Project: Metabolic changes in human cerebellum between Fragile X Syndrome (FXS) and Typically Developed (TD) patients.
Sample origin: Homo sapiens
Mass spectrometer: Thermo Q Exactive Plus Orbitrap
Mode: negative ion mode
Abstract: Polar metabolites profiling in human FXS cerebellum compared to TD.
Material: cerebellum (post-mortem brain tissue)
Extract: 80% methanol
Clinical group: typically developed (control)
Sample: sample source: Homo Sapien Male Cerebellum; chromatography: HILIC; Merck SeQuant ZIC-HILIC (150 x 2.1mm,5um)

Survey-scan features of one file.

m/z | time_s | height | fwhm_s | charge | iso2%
83.024 | 372 | 2.7e5 | 7 | - | -
163.060 | 373 | 7.2e5 | 12 | 1 | -
146.965 | 373 | 2.6e5 | 13 | - | -
106.040 | 374 | 8.7e5 | 4 | - | -
129.091 | 374 | 6.0e5 | 10 | - | -
243.062 | 376 | 6.1e5 | 12 | 1 | -
166.053 | 377 | 1.1e6 | 33 | - | -
80.964 | 377 | 2.5e5 | 7 | - | -
146.024 | 380 | 2.3e5 | 9 | 1 | -
80.964 | 382 | 2.6e5 | 4 | - | -
129.091 | 383 | 6.4e5 | 6 | - | -
325.042 | 385 | 4.0e5 | 10 | 1 | -
173.007 | 385 | 3.3e5 | 16 | - | -
151.025 | 386 | 1.7e7 | 15 | 1 | -
250.952 | 386 | 3.2e6 | 14 | - | -
94.979 | 386 | 6.7e5 | 13 | - | -
117.928 | 386 | 5.7e5 | 57 | - | -
214.021 | 386 | 4.6e5 | 17 | - | -
251.951 | 386 | 2.9e5 | 12 | 1 | -
150.017 | 386 | 2.7e5 | 20 | - | -
152.022 | 386 | 2.4e5 | 15 | - | -
80.964 | 388 | 2.7e5 | 6 | - | -
116.071 | 389 | 5.9e6 | 13 | 1 | -
89.023 | 389 | 2.0e6 | 16 | - | -
130.086 | 389 | 2.4e5 | 13 | 1 | -
121.028 | 389 | 2.3e5 | 7 | - | -
94.979 | 392 | 6.8e5 | 9 | - | -
152.995 | 393 | 5.9e5 | 12 | 1 | -
187.097 | 393 | 2.5e5 | 16 | 1 | -
129.091 | 395 | 6.2e5 | 10 | - | -
106.040 | 399 | 8.4e5 | 7 | - | -
94.979 | 401 | 6.5e5 | 9 | - | -
89.023 | 402 | 1.9e6 | 7 | - | -
107.035 | 405 | 4.9e5 | 6 | - | -
132.056 | 405 | 3.8e5 | 4 | - | -
109.040 | 405 | 3.5e5 | 6 | - | -
145.051 | 405 | 2.7e5 | 6 | - | -
134.894 | 406 | 5.4e5 | 12 | - | -
114.055 | 408 | 3.2e6 | 13 | 1 | -
93.033 | 408 | 1.4e6 | 77 | - | -
105.018 | 408 | 3.7e5 | 6 | - | -
145.061 | 408 | 2.5e5 | 16 | - | -
146.965 | 409 | 3.8e5 | 33 | - | -
254.015 | 409 | 2.5e5 | 57 | - | -
179.055 | 411 | 4.3e5 | 12 | - | -
143.107 | 411 | 3.3e5 | 99 | - | -
187.108 | 411 | 3.0e5 | 13 | 1 | -
245.114 | 411 | 2.5e5 | 16 | - | -
121.028 | 411 | 2.5e5 | 26 | - | -
105.018 | 412 | 5.1e5 | 4 | 1 | -
133.991 | 412 | 2.7e5 | 61 | - | -
279.992 | 412 | 2.5e5 | 9 | 1 | -
236.002 | 413 | 4.3e5 | 9 | 1 | -
383.123 | 413 | 3.5e5 | 9 | 1 | 3
180.066 | 414 | 6.5e6 | 13 | 1 | -
116.927 | 414 | 4.9e6 | 295 | - | -
151.060 | 414 | 2.7e6 | 13 | 1 | 1
94.979 | 414 | 6.9e5 | 29 | - | -
250.987 | 414 | 6.8e5 | 13 | - | -
149.045 | 414 | 2.9e5 | 12 | - | -
217.991 | 414 | 2.4e5 | 12 | - | -
194.905 | 415 | 8.4e5 | 39 | - | -
117.927 | 415 | 5.7e5 | 22 | - | -
134.894 | 415 | 4.7e5 | 15 | - | -
259.130 | 415 | 3.5e5 | 15 | 1 | -
202.048 | 415 | 3.0e5 | 17 | 1 | -
80.964 | 417 | 2.5e5 | 7 | - | -
114.933 | 417 | 2.5e5 | 54 | - | -
166.053 | 419 | 9.4e5 | 13 | - | -
106.040 | 419 | 6.4e5 | 9 | - | -
175.072 | 419 | 2.4e5 | 30 | - | -
80.964 | 424 | 2.6e5 | 6 | - | -
106.040 | 425 | 1.1e6 | 6 | 1 | -
145.051 | 425 | 2.4e5 | 6 | - | -
283.079 | 426 | 7.7e5 | 13 | 1 | -
121.028 | 427 | 2.7e5 | 20 | - | -
106.040 | 431 | 8.3e5 | 6 | - | -
107.035 | 431 | 3.1e5 | 26 | - | -
136.032 | 431 | 3.0e5 | 4 | - | -
90.932 | 431 | 2.8e5 | 25 | - | -
80.964 | 431 | 2.6e5 | 6 | - | -
109.040 | 431 | 2.6e5 | 15 | - | -
101.023 | 431 | 2.4e5 | 16 | - | -
135.029 | 434 | 7.9e6 | 12 | - | -
171.077 | 435 | 2.4e5 | 15 | - | -
383.115 | 436 | 3.4e5 | 11 | 1 | 1
167.020 | 438 | 1.6e6 | 10 | 1 | -
165.005 | 438 | 4.0e5 | 10 | - | -
266.947 | 440 | 3.4e5 | 9 | - | -
80.964 | 440 | 2.5e5 | 9 | - | -
106.040 | 441 | 8.5e5 | 10 | 1 | -
90.932 | 441 | 2.7e5 | 6 | - | -
245.043 | 449 | 1.7e6 | 19 | 1 | 2
137.891 | 449 | 4.7e5 | 6 | - | -
129.091 | 450 | 6.9e5 | 57 | - | -
89.023 | 452 | 1.8e6 | 13 | - | -
664.119 | 453 | 2.9e5 | 12 | - | -
252.055 | 453 | 2.8e5 | 13 | 1 | 6
134.894 | 454 | 2.4e7 | 13 | - | -
136.891 | 454 | 8.7e6 | 13 | - | -
217.048 | 454 | 4.0e6 | 10 | 1 | 33
181.071 | 454 | 3.9e6 | 15 | 1 | 1
132.899 | 454 | 1.2e6 | 13 | - | -
162.842 | 454 | 3.8e5 | 6 | - | -
197.807 | 454 | 2.5e5 | 13 | - | -
135.894 | 456 | 2.7e6 | 13 | 1 | 34
96.969 | 456 | 1.9e6 | 10 | 1 | 40
153.868 | 456 | 1.6e6 | 10 | - | -
155.865 | 456 | 1.0e6 | 10 | - | -
226.996 | 456 | 5.4e5 | 18 | 1 | -
247.040 | 456 | 5.4e5 | 12 | - | -
165.837 | 456 | 4.3e5 | 10 | - | -
163.839 | 456 | 4.2e5 | 10 | - | -
174.839 | 456 | 3.7e5 | 10 | - | -
172.842 | 456 | 3.7e5 | 12 | - | -
164.839 | 456 | 3.5e5 | 9 | - | -
138.889 | 456 | 2.4e5 | 13 | - | -
343.886 | 456 | 2.4e5 | 10 | - | -
90.932 | 465 | 2.7e5 | 25 | - | -
146.024 | 465 | 2.6e5 | 92 | - | -
272.063 | 466 | 3.9e5 | 9 | 1 | 3
116.927 | 468 | 4.9e6 | 13 | - | -
166.053 | 468 | 7.5e5 | 7 | - | -
117.927 | 468 | 5.9e5 | 19 | 1 | -
114.933 | 468 | 2.5e5 | 19 | - | -
89.023 | 469 | 1.6e6 | 13 | - | -
129.091 | 469 | 7.0e5 | 19 | - | -
194.905 | 469 | 6.2e5 | 15 | - | -
302.073 | 469 | 4.1e5 | 10 | 1 | -
308.099 | 471 | 2.8e6 | 10 | 1 | 3
134.894 | 472 | 6.0e5 | 7 | - | -
242.052 | 472 | 3.3e5 | 10 | 1 | -
155.975 | 472 | 2.5e5 | 9 | - | -
118.050 | 473 | 4.0e6 | 12 | 1 | -
245.114 | 473 | 4.2e5 | 12 | 1 | -
80.964 | 473 | 2.8e5 | 12 | - | -
175.072 | 473 | 2.7e5 | 14 | 1 | -
298.115 | 474 | 1.0e6 | 9 | 1 | -
88.039 | 475 | 2.7e6 | 4 | - | -
191.067 | 475 | 4.1e5 | 17 | 1 | -
227.992 | 477 | 4.6e5 | 17 | 1 | -
154.061 | 478 | 1.3e6 | 17 | 1 | -
121.028 | 478 | 2.8e5 | 42 | - | -
88.039 | 479 | 2.3e7 | 9 | 1 | -
130.061 | 482 | 1.7e7 | 10 | 1 | -
165.040 | 482 | 1.1e7 | 11 | 1 | -
283.114 | 482 | 1.0e6 | 14 | 1 | -
229.987 | 482 | 9.1e5 | 14 | - | -
89.042 | 482 | 8.5e5 | 6 | 1 | -
261.132 | 482 | 6.6e5 | 10 | 1 | -
89.023 | 483 | 1.7e6 | 45 | - | -
197.021 | 483 | 3.1e5 | 13 | - | -
152.043 | 483 | 2.8e5 | 16 | - | -
318.096 | 484 | 1.8e6 | 11 | 1 | -
387.165 | 484 | 1.5e6 | 9 | 1 | -
171.006 | 485 | 1.7e6 | 11 | 1 | -
93.033 | 485 | 1.5e6 | 36 | - | -
256.096 | 485 | 4.1e5 | 11 | 1 | -
80.964 | 485 | 2.8e5 | 29 | - | -
88.039 | 486 | 2.0e7 | 6 | 1 | -
112.050 | 486 | 2.7e6 | 14 | 1 | -
211.082 | 486 | 1.4e6 | 10 | 1 | -
231.098 | 486 | 5.9e5 | 16 | 1 | -
310.126 | 486 | 5.6e5 | 12 | - | -
127.050 | 488 | 4.1e5 | 7 | - | -
133.991 | 488 | 2.4e5 | 58 | - | -
89.042 | 489 | 2.8e5 | 4 | - | -
325.126 | 491 | 4.4e5 | 6 | 1 | 4
117.927 | 491 | 3.7e5 | 11 | 1 | -
165.018 | 491 | 3.1e5 | 68 | - | -
278.982 | 491 | 4.3e5 | 10 | 1 | 2
195.050 | 492 | 4.1e6 | 30 | 1 | 1
202.072 | 492 | 9.9e5 | 12 | 1 | -
346.056 | 492 | 7.1e5 | 13 | 1 | 2
127.050 | 492 | 5.4e5 | 7 | 1 | -
166.053 | 492 | 4.6e5 | 20 | - | -
100.932 | 492 | 2.8e5 | 7 | - | -
145.061 | 494 | 8.9e6 | 14 | 1 | 1
182.986 | 494 | 2.4e5 | 7 | - | -
223.932 | 495 | 3.2e5 | 16 | - | -
115.002 | 496 | 3.3e5 | 6 | - | -
129.018 | 498 | 3.5e5 | 27 | - | -
128.034 | 498 | 2.6e5 | 9 | - | -
316.035 | 498 | 2.6e5 | 13 | - | -
175.024 | 499 | 2.3e7 | 12 | 1 | 1
124.006 | 499 | 1.8e7 | 13 | 1 | 4
274.950 | 499 | 2.1e6 | 13 | - | -
300.040 | 499 | 1.7e6 | 9 | 1 | 4
218.067 | 499 | 1.5e6 | 13 | 1 | -
249.022 | 499 | 7.6e5 | 11 | 1 | 10
174.016 | 499 | 4.9e5 | 9 | - | -
351.057 | 499 | 4.8e5 | 6 | 1 | 3
87.007 | 499 | 3.4e5 | 12 | - | -
371.083 | 499 | 2.8e5 | 9 | 1 | -
93.033 | 501 | 1.4e6 | 28 | - | -
271.004 | 501 | 5.5e5 | 15 | 1 | 9
256.940 | 501 | 2.5e5 | 13 | - | -
254.015 | 502 | 5.4e5 | 22 | - | -
131.045 | 504 | 1.3e6 | 12 | 1 | -
129.091 | 505 | 7.7e5 | 13 | - | -
